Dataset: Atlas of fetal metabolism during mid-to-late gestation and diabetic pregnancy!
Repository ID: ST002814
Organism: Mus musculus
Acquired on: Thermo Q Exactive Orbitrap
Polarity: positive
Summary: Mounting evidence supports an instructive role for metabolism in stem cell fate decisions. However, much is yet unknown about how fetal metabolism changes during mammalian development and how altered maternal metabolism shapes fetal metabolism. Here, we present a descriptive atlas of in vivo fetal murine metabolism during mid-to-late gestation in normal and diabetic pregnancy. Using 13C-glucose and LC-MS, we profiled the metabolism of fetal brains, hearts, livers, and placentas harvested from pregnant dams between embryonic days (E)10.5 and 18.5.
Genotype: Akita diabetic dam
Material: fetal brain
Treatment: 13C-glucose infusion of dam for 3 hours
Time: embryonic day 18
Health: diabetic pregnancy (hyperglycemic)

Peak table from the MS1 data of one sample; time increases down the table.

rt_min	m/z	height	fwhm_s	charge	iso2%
12.72	212.1303	1.2e5	14	-	-
12.72	212.0635	1.1e5	14	-	-
12.72	177.1016	8.6e4	40	-	-
12.72	385.0710	6.0e4	30	1	-
12.72	229.1536	4.7e4	30	-	-
12.72	709.9322	3.6e4	50	-	-
12.72	212.1368	3.4e4	33	-	-
12.72	212.0497	2.2e4	67	-	-
12.72	243.1362	1.9e4	40	-	-
12.77	366.0391	1.2e5	23	1	-
12.77	250.0499	1.1e5	23	-	-
12.77	212.1734	5.2e4	20	-	-
12.77	407.0530	3.0e4	20	-	-
12.77	380.1898	2.7e4	380	-	-
12.77	236.0722	2.5e4	367	-	-
12.77	382.0133	2.0e4	13	-	-
12.77	363.0448	1.8e4	20	-	-
12.77	266.0775	1.4e4	24	-	-
12.77	118.0515	8.1e3	30	-	-
12.83	191.0760	1.1e5	24	-	-
12.83	388.0209	2.6e4	16	-	-
12.83	185.0681	1.6e4	17	-	-
12.83	244.1895	1.5e4	81	-	-
12.83	464.0024	1.3e4	13	-	-
12.88	70.0649	3.4e4	13	-	-
12.88	249.0662	1.4e4	20	-	-
12.88	933.6116	1.3e4	30	-	-
12.88	827.9176	1.2e4	37	-	-
12.88	289.0523	1.1e4	17	-	-
12.88	243.0734	1.1e4	86	-	-
12.88	198.1228	8.8e3	368	-	-
12.88	286.2001	7.4e3	24	-	-
12.88	196.1172	7.1e3	351	-	-
12.93	386.2050	1.8e5	24	1	-
12.93	175.0953	7.7e4	37	-	-
12.93	175.1021	4.5e4	24	-	-
12.93	175.1369	3.3e4	20	-	-
12.93	231.0683	2.2e4	23	-	-
12.93	95.0606	1.1e4	125	-	-
12.93	468.2417	1.1e4	92	-	-
